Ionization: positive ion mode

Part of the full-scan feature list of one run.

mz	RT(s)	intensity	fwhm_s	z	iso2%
171.534	50	3.1e4	6	1	2
380.994	50	8.3e3	6	1	-
412.980	50	5.7e3	7	-	-
180.540	50	5.5e3	7	-	-
213.511	50	4.4e3	7	-	-
388.065	50	3.8e3	6	-	-
162.529	50	2.2e4	6	2	-
313.051	50	1.9e4	6	1	16
264.051	50	1.8e4	5	2	-
192.007	50	1.1e4	6	-	-
347.039	50	1.1e4	5	-	-
405.057	50	9.7e3	4	2	-
196.986	50	9.4e3	6	-	-
283.024	50	8.8e3	5	-	-
210.017	50	8.8e3	6	1	-
573.095	50	6.7e3	4	1	9
397.004	50	3.6e3	7	1	102
133.049	50	3.6e3	6	-	-
386.084	50	3.5e3	4	2	-
346.019	51	1.2e4	6	-	-
258.094	51	7.4e3	4	-	-
345.000	51	3.9e3	6	-	-
251.084	51	3.8e3	5	-	-
365.106	51	3.8e3	8	-	-
464.096	51	4.7e3	3	-	-
121.064	51	3.8e3	4	-	-
91.054	52	1.2e4	4	1	-
95.049	52	1.6e4	5	-	-
266.033	52	1.4e4	4	-	-
317.998	53	3.5e3	4	-	-
257.975	53	4.1e3	6	-	-
230.187	54	8.1e3	6	-	-
344.057	54	6.4e3	5	-	-
180.515	54	3.9e3	5	-	-
189.520	54	3.8e3	7	-	-
360.022	55	5.3e3	6	-	-
189.008	55	4.3e3	3	-	-
322.076	55	5.1e3	6	-	-
216.053	55	1.3e4	3	-	-
132.101	55	1.3e4	3	-	-
360.027	55	5.5e3	5	-	-
86.096	56	1.0e4	3	1	-
236.992	57	3.4e3	3	-	-
218.977	57	3.9e3	3	-	-
233.112	58	5.7e3	2	-	-
257.975	58	4.7e3	4	-	-
176.037	58	7.3e3	4	-	-
231.907	58	3.4e3	4	-	-
255.942	58	6.1e3	3	-	-
159.149	59	7.2e3	5	1	-
234.065	60	5.7e3	4	-	-
300.006	60	4.9e3	4	-	-
301.141	60	4.3e3	2	1	-
86.096	61	1.9e4	2	1	-
347.149	61	5.5e3	3	-	-
275.090	61	4.4e3	3	-	-
319.153	61	4.3e3	2	-	-
200.076	61	4.2e3	3	-	-
241.981	61	3.2e4	2	-	-
88.953	61	2.5e4	2	-	-
141.000	61	1.8e4	2	-	-
198.941	61	1.5e4	1	-	-
77.039	61	1.4e4	1	-	-
276.067	61	1.4e4	1	-	-
318.878	61	1.1e4	2	-	-
88.022	61	1.0e4	1	-	-
231.908	61	8.3e3	8	-	-
91.054	61	7.0e3	4	-	-
428.002	61	4.2e3	1	-	-
447.053	61	3.7e3	2	-	-
174.148	62	7.8e3	8	-	-
279.092	62	7.3e3	83	-	-
385.129	62	8.4e3	6	1	-
635.134	62	6.5e3	5	1	21
170.065	62	4.2e3	6	2	-
651.105	62	1.3e4	5	1	12
217.707	62	5.5e3	5	-	-
355.074	63	8.4e3	4	-	-
130.050	63	8.3e3	5	-	-
298.570	63	8.1e3	5	2	-
308.583	63	6.8e3	6	2	-
275.566	63	6.5e3	3	-	-
538.125	63	5.3e3	4	1	-
346.028	63	5.2e3	6	1	18
334.041	63	4.9e3	5	2	-
345.029	63	3.1e4	5	2	-
484.116	63	2.7e4	4	1	10
327.055	63	1.3e4	6	2	-
318.069	63	1.1e4	5	2	-
337.040	63	9.8e3	6	2	-
319.066	63	4.2e3	3	2	-
353.017	63	4.4e3	5	2	-
412.989	63	3.6e3	8	-	-
338.039	63	3.5e3	5	2	-
255.945	65	6.4e3	6	-	-
218.974	66	4.3e3	15	-	-
189.007	66	4.3e3	3	-	-
255.945	68	7.4e3	3	-	-
241.976	68	3.5e3	5	-	-
126.989	69	3.9e3	35	-	-
159.968	70	9.6e3	77	-	-
218.974	70	4.7e3	19	-	-
239.966	70	3.5e3	4	1	-
182.985	70	4.0e3	61	-	-
257.975	71	5.8e3	17	-	-
276.143	71	3.7e3	6	1	-
195.963	73	4.8e3	48	-	-
141.958	73	2.7e4	78	-	-
231.907	73	4.6e3	6	-	-
126.993	74	3.8e3	6	-	-
239.966	74	3.7e3	3	-	-
156.040	74	5.9e3	35	-	-
257.072	75	6.5e3	4	-	-
194.150	75	4.7e3	3	-	-
291.087	75	3.4e3	6	-	-
290.086	75	2.9e4	5	1	-
255.942	75	8.3e3	17	-	-
158.961	75	7.1e3	29	-	-
257.069	75	6.3e3	7	2	-
241.976	75	3.4e3	3	-	-
348.069	76	9.2e3	6	1	-
110.008	79	2.8e4	77	1	15
218.142	79	2.1e4	5	-	-
215.092	79	6.9e3	135	-	-
257.979	80	5.8e3	4	-	-
241.979	81	3.3e3	5	-	-
220.023	81	5.5e3	26	-	-
236.070	81	2.6e4	25	-	-
184.002	81	4.8e3	35	-	-
218.151	82	1.1e4	3	-	-
231.907	82	4.4e3	7	-	-
126.989	83	4.1e3	28	-	-
129.979	84	3.9e3	4	-	-
272.936	86	3.7e3	4	-	-
368.052	87	3.4e3	3	-	-
257.979	88	4.5e3	4	-	-
574.161	88	1.6e4	5	-	-
482.998	88	8.6e3	8	-	-
413.087	88	3.4e3	7	-	-
269.086	88	1.3e4	8	-	-
306.081	88	1.3e4	8	-	-
429.067	88	9.1e3	7	1	-
337.062	88	8.3e3	6	-	-
135.029	88	4.9e3	6	-	-
234.028	88	3.9e3	7	-	-
405.001	88	3.5e3	7	-	-
422.102	89	1.7e4	4	2	-
284.099	89	1.6e4	6	-	-
621.120	89	1.5e4	4	1	11
205.021	89	8.2e3	7	1	17
559.580	89	7.5e3	3	-	-
156.019	89	6.1e3	3	-	-
556.146	89	5.8e3	4	2	-
673.082	89	5.1e3	4	-	-
356.076	89	4.2e3	4	-	-
405.007	89	3.8e3	6	-	-
355.072	89	3.8e3	8	-	-
423.013	89	3.5e3	7	-	-
239.009	89	3.4e3	3	-	-
371.051	89	2.5e4	7	1	3
159.027	89	1.9e4	9	-	-
638.111	89	1.8e4	4	1	5
412.076	89	1.2e4	7	-	-
222.040	89	1.1e4	5	-	-
237.989	89	8.7e3	7	-	-
369.012	89	6.3e3	7	-	-
216.017	89	6.2e3	6	-	-
357.035	89	4.1e3	4	-	-
464.077	89	4.1e3	4	2	-
311.031	89	3.7e3	4	-	-
575.162	89	3.5e3	6	1	-
119.035	89	2.1e4	7	-	-
193.002	89	1.3e4	7	1	-
269.089	89	1.3e4	2	-	-
154.020	89	1.0e4	7	-	-
370.029	89	9.5e3	7	-	-
288.062	89	4.0e3	5	2	-
388.041	90	7.6e3	7	-	-
499.987	90	3.7e3	7	-	-
241.982	91	3.4e4	3	-	-
88.953	91	2.2e4	2	-	-
77.039	91	1.5e4	1	-	-
198.942	91	1.5e4	1	-	-
285.103	91	1.4e4	2	-	-
194.154	91	1.2e4	4	-	-
188.920	91	1.2e4	2	-	-
163.027	91	1.0e4	1	-	-
88.022	91	9.7e3	1	-	-
100.112	91	9.1e3	1	-	-
220.876	91	9.0e3	1	-	-
280.097	91	8.7e3	1	-	-
231.909	91	8.4e3	8	-	-
368.846	91	6.2e3	3	-	-
601.093	91	4.9e3	1	-	-
467.021	91	4.8e3	5	-	-
581.133	91	4.2e3	2	-	-
165.980	91	3.4e3	2	-	-
289.926	94	3.4e3	23	-	-
236.070	95	2.2e4	10	-	-
272.933	96	5.2e3	53	-	-
